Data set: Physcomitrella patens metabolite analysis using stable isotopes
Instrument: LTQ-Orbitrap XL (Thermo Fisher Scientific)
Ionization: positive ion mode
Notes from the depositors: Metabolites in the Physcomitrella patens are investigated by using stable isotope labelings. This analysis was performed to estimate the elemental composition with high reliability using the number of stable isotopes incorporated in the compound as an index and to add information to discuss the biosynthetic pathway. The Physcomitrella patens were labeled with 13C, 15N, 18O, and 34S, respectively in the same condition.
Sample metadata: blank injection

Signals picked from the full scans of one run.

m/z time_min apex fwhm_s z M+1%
561.311 3.31 2.2e4 225 1 14
208.191 3.35 3.0e4 639 - -
195.088 3.52 5.0e5 43 - -
182.985 3.52 3.2e5 13 - -
154.119 3.56 3.8e5 25 - -
182.985 3.69 3.3e5 13 - -
186.956 3.69 2.0e5 18 - -
434.170 3.73 3.1e4 155 1 17
324.217 3.73 2.5e4 745 - -
360.151 3.73 2.1e4 48 - -
154.119 3.78 3.5e5 18 - -
182.985 3.86 2.9e5 20 - -
667.368 3.90 4.5e4 217 - -
249.970 3.90 3.4e4 344 - -
750.399 3.90 2.2e4 217 - -
802.440 3.95 2.0e5 220 - -
777.418 3.95 3.5e4 186 - -
141.959 4.03 2.4e5 23 - -
182.985 4.20 3.0e5 31 - -
154.119 4.24 3.3e5 13 - -
171.149 4.33 1.5e5 28 - -
776.426 4.33 2.0e4 176 - -
195.088 4.37 5.2e5 59 - -
694.387 4.41 6.2e4 220 - -
803.444 4.41 3.1e4 220 - -
141.959 4.50 2.5e5 31 - -
204.027 4.58 5.5e4 318 - -
125.986 4.71 7.2e4 10 - -
167.013 4.71 6.8e4 13 - -
184.003 4.71 2.9e4 10 - -
171.992 4.71 2.3e4 13 - -
141.959 4.75 2.2e5 18 - -
186.956 4.75 1.5e5 163 - -
195.088 4.80 5.2e5 23 - -
182.985 4.80 2.7e5 15 - -
171.149 4.84 1.5e5 18 - -
158.961 4.84 9.6e4 146 - -
775.421 4.97 1.1e5 215 - -
250.051 4.97 6.4e4 212 - -
748.402 4.97 3.7e4 220 - -
154.119 5.05 3.3e5 61 - -
182.985 5.10 2.7e5 18 - -
141.959 5.10 2.6e5 26 - -
141.959 5.65 2.5e5 31 - -
171.149 5.69 1.4e5 15 - -
209.024 5.74 1.9e4 212 - -
195.088 5.95 5.7e5 90 - -
171.149 5.95 1.4e5 26 - -
141.959 5.99 2.7e5 56 - -
802.440 6.21 2.3e5 331 - -
478.280 6.21 9.2e4 411 - -
586.333 6.21 7.3e4 421 - -
694.387 6.21 6.4e4 413 1 14
233.980 6.29 3.1e4 310 - -
268.061 6.59 2.6e4 223 - -
195.088 6.63 5.7e5 33 - -
154.119 6.72 2.9e5 13 - -
237.977 6.76 2.1e4 169 - -
209.964 6.89 5.4e4 182 - -
227.035 6.93 4.6e4 184 - -
118.943 6.97 2.3e4 126 - -
191.954 7.02 5.5e4 245 - -
223.980 7.14 6.2e4 25 - -
265.006 7.14 2.2e4 27 - -
149.003 7.14 2.2e4 25 - -
177.956 7.14 2.2e4 17 - -
172.977 7.19 3.5e5 22 1 5
154.119 7.19 2.8e5 10 - -
141.959 7.19 2.7e5 51 - -
171.149 7.19 1.6e5 107 - -
214.004 7.19 5.6e4 22 1 8
163.977 7.19 2.7e4 25 - -
128.951 7.19 2.7e4 27 - -
190.029 7.19 2.4e4 25 - -
170.982 7.19 2.2e4 22 - -
195.088 7.23 6.4e5 127 - -
182.985 7.23 3.1e5 132 - -
132.958 7.23 2.5e4 48 - -
195.026 7.31 3.0e4 38 - -
273.077 7.35 4.9e4 32 - -
173.985 7.35 2.6e4 38 - -
241.050 7.43 7.4e4 45 1 6
532.295 7.52 4.5e4 336 1 14
158.949 7.52 3.2e4 195 - -
259.061 7.52 3.1e4 48 - -
453.258 7.52 2.9e4 431 - -
561.311 7.52 2.1e4 429 1 15
426.239 7.56 4.5e4 566 1 12
640.349 7.56 2.8e4 192 1 16
550.114 7.56 2.2e4 325 - -
748.402 7.60 4.1e4 210 1 20
154.119 7.64 3.4e5 56 - -
775.421 7.64 1.3e5 403 1 16
424.241 7.64 6.5e4 601 - -
505.276 7.64 3.4e4 69 1 14
534.292 7.64 2.9e4 169 1 15
552.111 7.64 2.8e4 431 - -
397.222 7.64 2.6e4 110 - -
399.219 7.64 2.6e4 112 1 14
667.368 7.69 5.3e4 406 - -
176.032 7.69 2.0e4 95 - -
480.254 7.69 1.9e4 74 - -
141.959 7.77 2.5e5 33 - -
803.444 7.77 3.5e4 216 1 34
279.004 7.82 8.7e4 400 1 9
559.314 7.82 6.8e4 434 1 13
237.977 7.82 2.8e4 302 - -
171.149 8.28 1.3e5 46 - -
141.959 8.76 2.4e5 13 - -
171.149 8.84 1.3e5 10 - -
154.119 8.88 2.7e5 23 - -
141.959 9.06 2.5e5 23 - -
154.119 9.31 2.6e5 18 - -
182.985 9.40 1.9e5 57 - -
171.149 9.44 1.3e5 36 - -
154.119 9.96 2.5e5 10 - -
171.149 9.96 1.3e5 13 - -
153.127 9.96 2.8e4 278 - -
113.133 10.00 1.9e4 366 - -
209.964 10.04 8.2e4 250 - -
191.954 10.04 6.8e4 320 - -
118.943 10.04 3.4e4 160 - -
219.949 10.09 2.2e4 271 - -
141.959 10.13 2.5e5 23 - -
209.024 10.13 2.3e4 413 - -
195.088 10.17 6.2e5 116 - -
154.119 10.17 2.6e5 44 - -
171.149 10.17 1.3e5 36 - -
227.035 10.17 5.4e4 400 - -
279.159 10.17 3.0e4 879 - -
141.959 10.73 2.3e5 36 - -
182.985 10.78 2.0e5 57 - -
171.149 10.78 1.3e5 28 - -
154.119 10.82 2.3e5 18 - -
182.985 11.03 1.9e5 18 - -
260.975 11.12 2.2e4 400 - -
171.149 11.25 1.4e5 119 - -
141.959 11.29 2.2e5 26 - -
167.055 11.47 2.0e4 52 - -
154.119 11.64 2.3e5 13 - -
141.959 11.64 2.1e5 26 - -
154.119 11.94 2.1e5 16 - -
195.088 12.03 6.1e5 80 - -
119.107 12.24 2.0e4 1770 - -
141.959 12.63 1.7e5 42 - -
195.088 12.67 5.9e5 88 - -
182.985 12.72 2.6e5 86 - -
233.983 12.76 3.5e4 491 - -
141.959 13.11 1.6e5 31 - -
437.175 13.15 2.2e4 101 1 13
237.019 13.15 1.9e4 416 - -
154.119 13.28 2.0e5 13 - -
250.051 13.32 8.3e4 454 - -
182.985 13.37 2.7e5 39 - -
300.087 13.37 1.9e4 129 - -
391.151 13.58 3.8e4 127 - -
233.980 13.62 3.8e4 444 - -
268.061 13.62 3.7e4 452 - -
232.980 13.67 6.2e5 501 - -
196.154 13.67 4.2e4 475 1 8
230.985 13.88 3.9e4 512 - -
199.975 13.97 7.3e4 1402 - -
171.149 14.01 1.4e5 28 - -
172.956 14.05 3.8e4 1873 - -
234.977 14.05 2.1e4 481 - -
171.149 14.36 1.4e5 18 - -
171.149 14.66 1.4e5 16 - -
141.959 14.66 1.3e5 59 - -
182.985 14.70 2.6e5 34 - -
154.119 14.70 2.1e5 16 - -
195.088 14.75 5.3e5 13 - -
154.119 14.88 2.1e5 34 - -
158.003 15.18 9.2e4 31 - -
171.149 15.22 1.5e5 34 - -
240.181 15.26 3.9e4 26 1 14
195.123 15.26 2.2e4 28 - -
186.956 15.35 1.3e5 507 - -
158.003 15.39 9.7e4 13 - -
158.961 15.39 7.1e4 460 1 4
154.119 15.44 1.9e5 42 - -
254.160 15.52 2.8e4 13 - -
141.959 15.65 1.1e5 23 - -
195.088 15.70 5.8e5 88 - -
149.045 15.96 1.2e5 15 1 3
190.071 15.96 3.7e4 13 - -
386.015 15.96 2.3e4 10 - -
209.048 15.96 2.1e4 10 - -
223.064 16.00 2.2e5 13 1 6
224.063 16.00 2.9e4 13 - -
154.119 16.08 1.7e5 50 - -
141.959 16.08 1.1e5 31 - -
158.003 16.30 1.1e5 57 - -
284.207 16.52 5.6e4 16 1 13
239.149 16.52 2.2e4 16 - -
298.186 16.82 5.8e4 10 1 11
158.003 16.87 1.1e5 29 - -
141.959 16.95 1.0e5 18 - -
154.119 17.00 1.5e5 16 - -
182.985 17.04 2.2e5 31 - -
171.149 17.04 1.5e5 18 - -
